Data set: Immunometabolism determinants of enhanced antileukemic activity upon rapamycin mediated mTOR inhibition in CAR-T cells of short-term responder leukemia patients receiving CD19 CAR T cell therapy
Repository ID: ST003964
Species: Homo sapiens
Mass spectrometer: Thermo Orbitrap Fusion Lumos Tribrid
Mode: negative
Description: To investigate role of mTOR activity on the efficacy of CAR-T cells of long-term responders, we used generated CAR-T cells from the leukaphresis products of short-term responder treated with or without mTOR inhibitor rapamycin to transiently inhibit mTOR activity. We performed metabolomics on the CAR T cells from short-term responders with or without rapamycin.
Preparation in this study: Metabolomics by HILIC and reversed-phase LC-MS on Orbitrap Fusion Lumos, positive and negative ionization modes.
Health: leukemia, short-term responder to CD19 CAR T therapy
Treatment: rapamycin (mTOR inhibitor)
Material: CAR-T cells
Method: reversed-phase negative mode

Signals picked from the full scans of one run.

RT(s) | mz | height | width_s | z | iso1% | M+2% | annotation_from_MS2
3 | 628.720 | 1.8e6 | 2 | 1 | 24 | 43 |
3 | 321.872 | 1.2e6 | 5 | 1 | 12 | 7 |
4 | 336.859 | 3.1e7 | 6 | 1 | 10 | 9 |
4 | 190.928 | 2.3e7 | 10 | 1 | 3 | 1 |
4 | 146.939 | 1.4e7 | 10 | 1 | 2 | 1 |
4 | 482.789 | 1.2e7 | 4 | 1 | 15 | 21 |
4 | 554.719 | 7.6e6 | 4 | 1 | 17 | 21 |
4 | 308.864 | 5.3e6 | 5 | 1 | 7 | 3 |
4 | 334.864 | 3.9e6 | 6 | - | - | - |
4 | 408.789 | 3.6e6 | 4 | 1 | 11 | 10 |
4 | 102.949 | 3.0e6 | 9 | 1 | 3 | - |
4 | 335.862 | 2.7e6 | 7 | - | - | - |
4 | 480.794 | 2.2e6 | 4 | - | - | - |
4 | 552.724 | 1.7e6 | 4 | 1 | 49 | - |
4 | 700.650 | 1.6e6 | 4 | 1 | 26 | 38 |
4 | 481.793 | 1.5e6 | 4 | - | - | - |
4 | 340.836 | 1.5e6 | 7 | 1 | 9 | 5 |
4 | 476.776 | 1.4e6 | 7 | 1 | 13 | 16 |
4 | 188.933 | 1.4e6 | 10 | 1 | 3 | 9 |
4 | 231.932 | 1.3e6 | 26 | 1 | 9 | - |
4 | 386.841 | 1.2e6 | 7 | 1 | 14 | 15 |
4 | 240.911 | 1.2e6 | 4 | - | - | - |
4 | 486.766 | 1.1e6 | 6 | 1 | 16 | 15 |
4 | 622.707 | 9.6e5 | 6 | 1 | 20 | 26 |
4 | 144.943 | 8.8e5 | 10 | - | - | - |
4 | 340.854 | 8.7e5 | 10 | - | - | - |
4 | 262.858 | 7.9e5 | 4 | - | - | - |
4 | 189.932 | 7.9e5 | 15 | 1 | 17 | 77 |
4 | 421.797 | 7.7e5 | 4 | 1 | 19 | 10 |
4 | 486.786 | 7.2e5 | 7 | 1 | 20 | 20 |
4 | 672.655 | 7.2e5 | 4 | 1 | 22 | 31 |
4 | 406.794 | 7.0e5 | 4 | 1 | 26 | - |
5 | 123.946 | 1.1e6 | 15 | - | - | - |
7 | 326.830 | 1.3e6 | 12 | 1 | 11 | 32 |
9 | 599.717 | 7.6e5 | 13 | 1 | 18 | 30 |
10 | 180.900 | 1.0e6 | 18 | - | - | - |
10 | 453.787 | 1.2e6 | 17 | - | - | - |
13 | 307.856 | 3.2e6 | 25 | - | - | - |
17 | 498.784 | 9.0e5 | 28 | - | - | - |
18 | 145.931 | 1.6e6 | 9 | - | - | - |
27 | 235.926 | 1.1e7 | 46 | - | - | - |
27 | 145.931 | 2.2e6 | 11 | - | - | - |
27 | 225.897 | 1.8e6 | 39 | 1 | 3 | 31 |
27 | 233.931 | 7.3e5 | 45 | 1 | 5 | 12 |
30 | 145.931 | 2.1e6 | 4 | - | - | - |
33 | 207.931 | 3.3e6 | 44 | - | - | - |
34 | 116.929 | 9.2e6 | 45 | - | - | - |
34 | 117.929 | 1.1e6 | 45 | - | - | - |
34 | 239.903 | 7.7e5 | 45 | - | - | - |
37 | 145.931 | 2.2e6 | 4 | - | - | - |
37 | 261.851 | 1.2e6 | 38 | - | - | - |
40 | 352.854 | 2.2e6 | 39 | - | - | - |
42 | 173.926 | 1.1e6 | 33 | - | - | - |
42 | 129.936 | 8.9e5 | 33 | - | - | - |
43 | 145.931 | 2.2e6 | 20 | - | - | - |
47 | 198.936 | 1.2e6 | 53 | 1 | 2 | 8 |
50 | 144.924 | 9.1e5 | 40 | 1 | 13 | - |
52 | 115.921 | 1.1e6 | 31 | 1 | 8 | 3 |
54 | 130.984 | 1.2e6 | 6 | 1 | 12 | 15 |
54 | 230.909 | 7.0e5 | 5 | 1 | 22 | 13 |
55 | 158.979 | 7.2e6 | 6 | 1 | 12 | 15 |
55 | 272.959 | 3.0e6 | 5 | 1 | 29 | 27 |
55 | 275.906 | 2.1e6 | 5 | 1 | 15 | 14 |
55 | 174.956 | 1.5e6 | 7 | 1 | 3 | - |
57 | 226.966 | 1.7e6 | 3 | 1 | 11 | 14 |
57 | 294.953 | 1.2e6 | 3 | 1 | 16 | - |
58 | 362.941 | 2.0e6 | 3 | 1 | 18 | - |
58 | 371.901 | 1.7e6 | 4 | 1 | 8 | - |
58 | 439.889 | 1.6e6 | 4 | - | - | - |
58 | 507.876 | 1.4e6 | 4 | 1 | 11 | - |
58 | 430.929 | 7.7e5 | 3 | - | - | - |
58 | 566.903 | 7.7e5 | 3 | - | - | - |
58 | 365.888 | 7.3e5 | 5 | - | - | - |
59 | 394.891 | 9.6e5 | 5 | - | - | - |
59 | 575.863 | 8.3e5 | 5 | 1 | 13 | - |
61 | 928.835 | 3.3e6 | 5 | 1 | 18 | - |
61 | 690.879 | 3.0e6 | 5 | 1 | 14 | - |
61 | 758.866 | 2.8e6 | 4 | 1 | 16 | - |
61 | 826.854 | 2.1e6 | 4 | 1 | 16 | - |
61 | 996.822 | 1.8e6 | 4 | 1 | 17 | - |
61 | 894.841 | 1.3e6 | 4 | 1 | 14 | - |
61 | 1064.810 | 1.1e6 | 4 | 1 | 18 | - |
61 | 962.829 | 9.0e5 | 4 | - | - | - |
61 | 691.381 | 7.5e5 | 5 | 2 | 56 | - |
61 | 759.368 | 7.5e5 | 5 | 2 | 59 | - |
61 | 657.387 | 7.5e5 | 4 | - | - | - |
61 | 793.362 | 7.2e5 | 4 | - | - | - |
61 | 452.923 | 3.2e7 | 6 | 1 | 8 | 3 |
61 | 520.910 | 2.8e7 | 6 | 1 | 9 | 4 |
61 | 588.898 | 2.7e7 | 6 | 1 | 11 | 4 |
61 | 656.886 | 1.8e7 | 6 | 1 | 11 | 5 |
61 | 724.873 | 1.4e7 | 6 | 1 | 14 | 4 |
61 | 792.860 | 9.5e6 | 5 | 1 | 15 | 5 |
61 | 860.847 | 5.6e6 | 5 | 1 | 14 | 5 |
61 | 732.860 | 4.7e6 | 6 | 1 | 20 | - |
61 | 834.841 | 3.6e6 | 5 | 1 | 24 | - |
61 | 902.828 | 2.6e6 | 5 | 1 | 26 | - |
61 | 970.816 | 1.8e6 | 4 | 1 | 32 | - |
61 | 1004.809 | 1.5e6 | 4 | 1 | 27 | - |
61 | 1148.771 | 1.4e6 | 4 | 1 | 29 | - |
61 | 622.892 | 1.2e6 | 5 | - | - | - |
61 | 1038.803 | 1.2e6 | 5 | 1 | 22 | - |
61 | 835.342 | 1.1e6 | 4 | 2 | 77 | - |
61 | 869.336 | 9.7e5 | 4 | 2 | 73 | - |
61 | 1216.758 | 8.6e5 | 4 | 1 | 32 | - |
61 | 725.375 | 8.6e5 | 5 | - | - | - |
61 | 1072.797 | 8.4e5 | 5 | 1 | 31 | - |
61 | 903.330 | 8.2e5 | 4 | 2 | 81 | - |
61 | 971.317 | 8.1e5 | 4 | 2 | 73 | - |
61 | 1106.791 | 7.6e5 | 4 | 1 | 29 | - |
61 | 937.324 | 7.0e5 | 5 | 2 | 95 | - |
62 | 384.935 | 3.0e7 | 6 | 1 | 7 | 3 |
62 | 698.866 | 4.6e6 | 5 | 1 | 16 | - |
62 | 766.853 | 4.6e6 | 5 | 1 | 19 | - |
62 | 800.847 | 4.1e6 | 5 | 1 | 23 | - |
62 | 1012.796 | 3.0e6 | 5 | 1 | 29 | - |
62 | 664.873 | 2.9e6 | 6 | 1 | 19 | - |
62 | 868.834 | 2.8e6 | 5 | 1 | 25 | - |
62 | 936.822 | 2.2e6 | 5 | 1 | 30 | - |
62 | 1080.784 | 2.0e6 | 5 | 1 | 28 | 10 |
62 | 630.879 | 1.4e6 | 6 | 1 | 20 | - |
62 | 1046.789 | 1.4e6 | 5 | 1 | 33 | - |
62 | 767.355 | 1.3e6 | 6 | 2 | 69 | - |
62 | 733.362 | 1.3e6 | 5 | 2 | 74 | - |
62 | 801.349 | 1.2e6 | 4 | 2 | 80 | - |
62 | 1114.776 | 1.0e6 | 4 | 1 | 42 | - |
62 | 699.368 | 9.7e5 | 6 | 2 | 78 | - |
62 | 877.323 | 8.3e5 | 5 | 1 | 21 | - |
62 | 945.310 | 7.9e5 | 4 | 2 | 138 | - |
62 | 1182.762 | 7.7e5 | 4 | 1 | 31 | - |
62 | 665.374 | 7.5e5 | 6 | 2 | 72 | - |
62 | 112.986 | 4.3e7 | 8 | 1 | 2 | 1 |
62 | 316.948 | 4.0e7 | 6 | 1 | 5 | 2 |
62 | 248.960 | 3.8e7 | 6 | 1 | 4 | 2 |
62 | 536.884 | 1.8e7 | 6 | 1 | 9 | 9 |
62 | 740.847 | 1.6e7 | 6 | 1 | 16 | 8 |
62 | 672.859 | 1.5e7 | 6 | 1 | 14 | 9 |
62 | 808.834 | 1.1e7 | 5 | 1 | 17 | 8 |
62 | 180.973 | 9.2e6 | 7 | 1 | 4 | - |
62 | 876.821 | 7.4e6 | 5 | 1 | 20 | 9 |
62 | 944.808 | 4.6e6 | 5 | 1 | 24 | 10 |
62 | 774.840 | 3.7e6 | 5 | 1 | 25 | - |
62 | 842.828 | 3.6e6 | 4 | 1 | 25 | - |
62 | 910.815 | 2.3e6 | 5 | 1 | 33 | - |
62 | 918.802 | 2.3e6 | 4 | 1 | 33 | - |
62 | 978.802 | 2.0e6 | 5 | 1 | 35 | - |
62 | 952.795 | 1.9e6 | 4 | 1 | 40 | - |
62 | 986.790 | 1.7e6 | 4 | 1 | 31 | - |
62 | 1054.777 | 1.3e6 | 4 | 1 | 42 | - |
62 | 775.342 | 1.1e6 | 4 | 2 | 81 | - |
62 | 638.866 | 1.1e6 | 5 | 1 | 25 | - |
62 | 707.355 | 1.0e6 | 4 | 2 | 93 | - |
62 | 741.348 | 1.0e6 | 5 | 1 | 30 | - |
62 | 843.329 | 1.0e6 | 5 | 2 | 87 | - |
62 | 1164.745 | 1.0e6 | 4 | 1 | 36 | - |
62 | 809.336 | 1.0e6 | 5 | 1 | 26 | - |
62 | 911.317 | 9.5e5 | 5 | 2 | 78 | - |
62 | 1088.771 | 8.8e5 | 4 | 1 | 42 | - |
62 | 851.316 | 8.2e5 | 4 | 2 | 100 | - |
62 | 1122.764 | 7.9e5 | 4 | 1 | 53 | - |
62 | 1232.732 | 7.1e5 | 4 | 1 | 36 | - |
62 | 953.297 | 7.1e5 | 4 | 2 | 108 | - |
63 | 604.872 | 1.8e7 | 6 | 1 | 10 | 9 |
63 | 468.897 | 1.6e7 | 5 | 1 | 7 | 8 |
63 | 400.909 | 1.0e7 | 5 | 1 | 6 | 6 |
63 | 332.922 | 7.0e6 | 5 | 1 | 7 | 8 |
63 | 756.820 | 6.9e6 | 4 | 1 | 18 | 17 |
63 | 620.846 | 6.2e6 | 4 | 1 | 12 | 15 |
63 | 688.833 | 6.2e6 | 4 | 1 | 17 | 16 |
63 | 824.808 | 6.0e6 | 4 | 1 | 19 | 16 |
63 | 552.858 | 5.2e6 | 4 | 1 | 9 | 16 |
63 | 892.795 | 4.5e6 | 4 | 1 | 23 | 15 |
63 | 484.871 | 3.9e6 | 4 | 1 | 9 | 15 |
63 | 264.934 | 3.8e6 | 4 | - | - | - |
63 | 706.853 | 3.6e6 | 4 | 1 | 27 | - |
63 | 816.821 | 3.2e6 | 4 | 1 | 30 | - |
63 | 960.782 | 3.2e6 | 4 | 1 | 27 | 16 |
63 | 782.828 | 3.0e6 | 4 | 1 | 29 | - |
63 | 748.834 | 2.8e6 | 4 | 1 | 34 | - |
63 | 884.808 | 2.5e6 | 4 | 1 | 36 | - |
63 | 850.815 | 2.5e6 | 4 | 1 | 33 | - |
63 | 714.840 | 2.2e6 | 4 | 1 | 32 | 11 |
63 | 772.794 | 1.9e6 | 3 | - | - | - |
63 | 1028.770 | 1.9e6 | 4 | 1 | 32 | 11 |
63 | 840.782 | 1.7e6 | 4 | - | - | - |
63 | 416.884 | 1.7e6 | 4 | - | - | - |
63 | 704.807 | 1.7e6 | 3 | - | - | - |
63 | 680.846 | 1.5e6 | 4 | 1 | 30 | - |
63 | 858.802 | 1.5e6 | 3 | 1 | 45 | - |
63 | 1096.758 | 1.4e6 | 4 | 1 | 28 | - |
63 | 790.814 | 1.4e6 | 4 | 1 | 46 | - |
63 | 1020.783 | 1.4e6 | 4 | 1 | 40 | - |
63 | 926.789 | 1.3e6 | 3 | 1 | 48 | - |
63 | 128.960 | 1.3e6 | 5 | - | - | - |
63 | 636.820 | 1.2e6 | 4 | - | - | - |
63 | 994.776 | 1.1e6 | 3 | 1 | 48 | - |
63 | 722.827 | 1.1e6 | 3 | 1 | 40 | - |
63 | 348.896 | 1.0e6 | 4 | - | - | - |
63 | 976.756 | 9.7e5 | 4 | - | - | - |
63 | 1044.744 | 9.5e5 | 3 | - | - | - |
63 | 646.854 | 9.1e5 | 4 | - | - | - |
63 | 1062.764 | 8.7e5 | 3 | 1 | 44 | - |
63 | 314.933 | 8.5e5 | 6 | - | - | - |
63 | 783.329 | 7.4e5 | 4 | 2 | 118 | - |
63 | 1130.750 | 7.2e5 | 3 | 1 | 45 | - |
63 | 749.335 | 7.1e5 | 5 | 2 | 130 | - |
63 | 817.323 | 7.1e5 | 5 | 2 | 137 | - |
64 | 908.769 | 1.4e6 | 4 | - | - | - |
64 | 568.832 | 9.3e5 | 3 | - | - | - |
64 | 798.802 | 7.8e5 | 3 | - | - | - |
64 | 832.795 | 7.7e5 | 3 | 1 | 41 | - |
65 | 509.041 | 6.4e6 | 3 | 1 | 15 | - |
65 | 577.029 | 5.0e6 | 3 | 1 | 15 | - |
65 | 645.016 | 4.0e6 | 3 | 1 | 18 | - |
65 | 713.004 | 3.0e6 | 3 | 1 | 19 | - |
65 | 780.991 | 2.5e6 | 3 | 1 | 17 | - |
65 | 660.990 | 2.3e6 | 3 | - | - | - |
65 | 593.003 | 2.3e6 | 3 | - | - | - |
65 | 525.015 | 2.3e6 | 3 | 1 | 16 | 12 |
65 | 796.965 | 2.2e6 | 3 | 1 | 20 | 16 |
65 | 728.978 | 2.2e6 | 3 | - | - | - |
65 | 457.028 | 1.7e6 | 3 | - | - | - |
65 | 864.952 | 1.5e6 | 3 | - | - | - |
65 | 848.978 | 1.5e6 | 3 | - | - | - |
65 | 932.940 | 1.3e6 | 3 | - | - | - |
65 | 916.965 | 9.6e5 | 3 | - | - | - |
65 | 812.939 | 8.8e5 | 3 | - | - | - |
65 | 744.951 | 7.9e5 | 3 | - | - | - |
66 | 305.079 | 2.1e7 | 3 | 1 | 10 | 4 | C8H18N2O4S [M-H+HCOONa]-
66 | 441.054 | 7.7e6 | 3 | 1 | 12 | 3 |
66 | 373.066 | 7.2e6 | 3 | 1 | 12 | 4 |
66 | 565.159 | 1.7e6 | 3 | 1 | 22 | - |
66 | 633.147 | 1.6e6 | 3 | - | - | - |
66 | 701.135 | 1.5e6 | 3 | 1 | 27 | - |
66 | 769.122 | 9.9e5 | 3 | - | - | - |
66 | 321.053 | 9.5e5 | 4 | - | - | - |
66 | 837.109 | 8.2e5 | 3 | - | - | - |
66 | 389.040 | 7.3e5 | 3 | - | - | - |
66 | 237.091 | 5.4e7 | 4 | 1 | 8 | 4 | C8H18N2O4S [M-H]-
66 | 497.172 | 5.7e6 | 3 | 1 | 19 | 9 |
66 | 475.190 | 1.2e6 | 3 | 1 | 17 | - |
66 | 199.034 | 1.1e6 | 3 | - | - | - |
66 | 172.023 | 9.7e5 | 3 | - | - | - |
67 | 213.049 | 1.9e6 | 4 | - | - | - |
67 | 405.143 | 1.5e6 | 3 | - | - | - |
67 | 337.017 | 1.1e6 | 3 | 1 | 15 | - |
67 | 452.076 | 1.0e6 | 2 | - | - | - |
67 | 391.127 | 9.9e5 | 3 | - | - | - |
67 | 644.169 | 8.4e5 | 3 | - | - | - |
67 | 520.063 | 7.9e5 | 2 | - | - | - |
67 | 364.116 | 7.0e5 | 3 | - | - | - |
67 | 225.062 | 9.6e6 | 5 | 1 | 8 | 2 | C7H13O8-
67 | 384.088 | 6.6e6 | 3 | 1 | 12 | 8 |
67 | 191.995 | 3.0e6 | 5 | 1 | 3 | 4 |
67 | 179.056 | 2.5e6 | 5 | 1 | 7 | - |
67 | 131.046 | 2.4e6 | 4 | 1 | 5 | - |
67 | 362.106 | 2.3e6 | 3 | 1 | 12 | 8 |
67 | 428.109 | 7.9e5 | 3 | 1 | 16 | - |
68 | 145.062 | 7.5e6 | 4 | 1 | 5 | 1 | C5H9N2O3-
68 | 406.127 | 1.7e6 | 3 | 1 | 11 | - |
68 | 292.059 | 1.2e6 | 3 | 1 | 8 | - |
68 | 531.085 | 7.4e5 | 3 | 1 | 13 | - |
69 | 124.007 | 4.6e7 | 4 | 1 | 2 | 5 | C2H7NO3S [M-H]-
69 | 271.004 | 5.5e6 | 4 | 1 | 5 | 8 |
69 | 132.030 | 4.8e6 | 4 | 1 | 4 | - | C4H7NO4 [M-H]-
69 | 214.049 | 3.9e6 | 5 | 1 | 6 | - | C5H13NO6P-
69 | 249.022 | 1.3e6 | 4 | - | - | - |
69 | 223.933 | 1.0e6 | 4 | - | - | - |
69 | 293.043 | 4.3e6 | 4 | 1 | 8 | 4 |
69 | 315.025 | 1.8e6 | 4 | 1 | 8 | 3 |
69 | 130.051 | 7.5e5 | 4 | - | - | - |
70 | 146.046 | 3.5e7 | 5 | 1 | 6 | 1 | C5H9NO4 [M-H]-
70 | 128.035 | 3.3e6 | 5 | 1 | 5 | - |
70 | 228.064 | 2.6e6 | 4 | 1 | 7 | - | C6H15NO6P-
70 | 315.081 | 2.5e6 | 4 | 1 | 10 | - |
70 | 168.028 | 1.9e6 | 5 | 1 | 5 | - |
70 | 168.043 | 1.8e6 | 5 | 1 | 4 | - |
70 | 214.033 | 1.5e6 | 5 | - | - | - |
70 | 236.015 | 1.3e6 | 5 | 1 | 6 | - |
70 | 337.063 | 1.2e6 | 4 | 1 | 10 | 13 |
70 | 286.060 | 5.2e6 | 5 | 1 | 8 | 4 | C8H16NO8S-
70 | 381.110 | 2.0e6 | 3 | 1 | 12 | 5 |
70 | 403.149 | 1.4e6 | 2 | 1 | 14 | - |
70 | 181.072 | 1.3e6 | 3 | 1 | 6 | - |
71 | 302.101 | 7.0e6 | 3 | 1 | 10 | 2 |
71 | 242.080 | 4.8e6 | 4 | 1 | 7 | 1 | C7H17NO6P-
71 | 115.921 | 7.9e5 | 8 | - | - | - |
72 | 116.929 | 8.5e6 | 7 | - | - | - |
72 | 164.957 | 2.7e6 | 2 | - | - | - |
72 | 266.005 | 2.2e6 | 2 | - | - | - |
72 | 243.966 | 1.9e6 | 2 | - | - | - |
72 | 244.023 | 1.5e6 | 2 | - | - | - |
72 | 241.892 | 1.3e6 | 2 | - | - | - |
72 | 280.036 | 1.2e6 | 2 | - | - | - |
72 | 221.984 | 1.0e6 | 3 | - | - | - |
72 | 117.929 | 9.6e5 | 7 | 1 | 8 | - |
72 | 195.051 | 9.5e5 | 3 | - | - | - |
72 | 354.073 | 6.7e6 | 2 | 1 | 8 | 2 |
72 | 452.050 | 1.6e6 | 3 | 1 | 9 | - |
72 | 215.033 | 9.5e5 | 4 | 1 | 8 | 35 |
72 | 135.030 | 9.4e5 | 6 | - | - | - |
72 | 572.009 | 7.8e5 | 2 | - | - | - |
73 | 292.924 | 8.6e6 | 4 | - | - | - |
73 | 314.906 | 8.0e6 | 3 | - | - | - |
73 | 216.929 | 7.9e6 | 4 | - | - | - |
73 | 196.895 | 7.8e6 | 2 | - | - | - |
73 | 412.883 | 5.8e6 | 3 | - | - | - |
73 | 198.918 | 3.3e6 | 4 | - | - | - |
73 | 259.023 | 2.5e6 | 5 | 1 | 7 | 2 |
73 | 336.888 | 2.1e6 | 4 | - | - | - |
73 | 434.865 | 1.8e6 | 3 | - | - | - |
73 | 510.860 | 1.5e6 | 2 | - | - | - |
73 | 443.812 | 1.5e6 | 3 | 1 | 35 | - |
73 | 333.060 | 1.3e6 | 4 | 1 | 8 | - |
73 | 532.841 | 1.3e6 | 2 | - | - | - |
73 | 292.073 | 1.1e6 | 3 | 1 | 11 | 33 |
73 | 158.926 | 1.0e6 | 4 | - | - | - |
73 | 550.027 | 1.0e6 | 2 | - | - | - |
73 | 197.895 | 9.8e5 | 3 | - | - | - |
73 | 630.819 | 8.7e5 | 2 | - | - | - |
73 | 541.789 | 8.6e5 | 3 | 1 | 15 | - |
73 | 639.767 | 7.7e5 | 2 | - | - | - |
73 | 330.880 | 7.4e5 | 3 | - | - | - |
73 | 232.903 | 7.1e5 | 4 | - | - | - |
73 | 357.000 | 7.1e5 | 4 | 1 | 10 | - |
73 | 194.947 | 4.4e7 | 4 | 1 | 0 | 2 |
73 | 176.936 | 2.6e7 | 4 | - | - | - |
73 | 154.929 | 3.4e6 | 8 | - | - | - |
73 | 381.812 | 2.4e6 | 4 | - | - | - |
73 | 390.901 | 1.6e6 | 3 | - | - | - |
73 | 156.926 | 1.1e6 | 9 | - | - | - |
73 | 383.809 | 7.7e5 | 4 | - | - | - |
74 | 132.947 | 9.0e6 | 5 | - | - | - |
74 | 134.943 | 3.3e6 | 3 | - | - | - |
74 | 319.812 | 1.5e6 | 5 | - | - | - |
74 | 321.809 | 9.5e5 | 5 | - | - | - |
75 | 134.895 | 2.3e7 | 7 | - | - | - |
75 | 136.892 | 8.2e6 | 7 | - | - | - |
75 | 155.866 | 2.8e6 | 4 | - | - | - |
75 | 135.895 | 2.6e6 | 7 | 1 | 8 | 34 |
75 | 171.007 | 2.4e6 | 8 | 1 | 4 | - | C3H8O6P-
75 | 132.901 | 1.2e6 | 6 | - | - | - |
76 | 153.869 | 4.3e6 | 9 | - | - | - |
76 | 257.812 | 2.0e6 | 8 | - | - | - |
76 | 259.809 | 1.9e6 | 8 | 1 | 2 | 33 |
76 | 221.835 | 1.8e6 | 13 | - | - | - |
76 | 209.809 | 1.4e6 | 7 | - | - | - |
76 | 223.832 | 1.1e6 | 13 | - | - | - |
76 | 207.812 | 9.8e5 | 7 | - | - | - |
76 | 157.863 | 7.4e5 | 12 | - | - | - |
76 | 211.806 | 7.1e5 | 6 | - | - | - |
77 | 174.840 | 2.4e6 | 8 | - | - | - |
77 | 172.843 | 2.4e6 | 8 | - | - | - |
77 | 176.837 | 8.4e5 | 8 | - | - | - |
79 | 197.808 | 5.8e7 | 9 | - | - | - |
79 | 199.805 | 2.8e7 | 9 | 1 | 2 | 23 |
80 | 205.840 | 3.6e6 | 16 | 1 | 2 | 93 |
80 | 322.046 | 2.0e6 | 5 | 1 | 9 | 2 |
80 | 209.834 | 1.1e6 | 16 | 1 | 2 | 12 |
81 | 377.087 | 1.9e6 | 5 | 1 | 13 | 32 |
81 | 198.808 | 1.2e6 | 9 | 1 | 11 | 51 |
81 | 196.812 | 9.4e5 | 9 | - | - | - |
81 | 195.812 | 4.7e7 | 9 | - | - | - |
81 | 160.843 | 2.9e6 | 10 | - | - | - |
81 | 193.817 | 2.8e6 | 9 | - | - | - |
81 | 162.840 | 2.5e6 | 10 | 1 | 3 | 31 |
81 | 177.845 | 1.1e6 | 8 | 1 | 2 | 99 |
82 | 245.044 | 9.9e5 | 8 | 1 | 6 | - |
89 | 225.898 | 1.4e6 | 9 | - | - | - |
89 | 241.892 | 7.5e5 | 8 | - | - | - |
90 | 215.869 | 1.5e6 | 14 | 1 | 2 | 62 |
90 | 133.014 | 1.5e6 | 6 | 1 | 5 | 1 | C4H5O5-
92 | 134.895 | 9.2e5 | 10 | - | - | - |
93 | 146.046 | 7.4e5 | 4 | 1 | 5 | - |
94 | 116.929 | 8.3e6 | 72 | - | - | - |
94 | 348.168 | 2.6e6 | 4 | 1 | 15 | 2 |
94 | 394.173 | 1.3e6 | 4 | 1 | 13 | 3 |
94 | 473.297 | 9.9e5 | 3 | 1 | 19 | 4 |
94 | 117.929 | 9.6e5 | 32 | 1 | 8 | - |
94 | 270.052 | 9.2e5 | 5 | 1 | 8 | - |
94 | 427.292 | 8.6e5 | 3 | 1 | 16 | - |
94 | 278.060 | 8.5e5 | 5 | 1 | 8 | 6 |
94 | 123.946 | 7.4e5 | 4 | - | - | - |
94 | 351.176 | 7.2e5 | 4 | 1 | 9 | 36 |
94 | 137.036 | 7.1e5 | 4 | 1 | 7 | - |
95 | 269.044 | 8.5e5 | 7 | - | - | - |
97 | 145.931 | 9.1e5 | 20 | 1 | 3 | - |
97 | 524.097 | 7.2e5 | 4 | 1 | 27 | 6 |
98 | 323.029 | 1.5e7 | 5 | 1 | 10 | 2 |
98 | 404.015 | 7.5e5 | 6 | 1 | 14 | 32 |
99 | 346.056 | 7.6e7 | 5 | 1 | 12 | 2 |
99 | 693.119 | 5.5e6 | 4 | 1 | 25 | 6 |
99 | 445.981 | 3.5e6 | 5 | 1 | 19 | 13 |
99 | 414.044 | 2.7e6 | 4 | 1 | 12 | 2 | C11H14N5NaO9P-
99 | 444.973 | 2.6e6 | 4 | - | - | - |
99 | 670.092 | 1.6e6 | 4 | 1 | 22 | 7 |
99 | 444.033 | 1.3e6 | 5 | 1 | 12 | - |
99 | 715.101 | 1.2e6 | 4 | 1 | 23 | 5 |
101 | 286.175 | 1.5e6 | 4 | 1 | 12 | - |
101 | 124.122 | 1.1e6 | 4 | 1 | 6 | - |
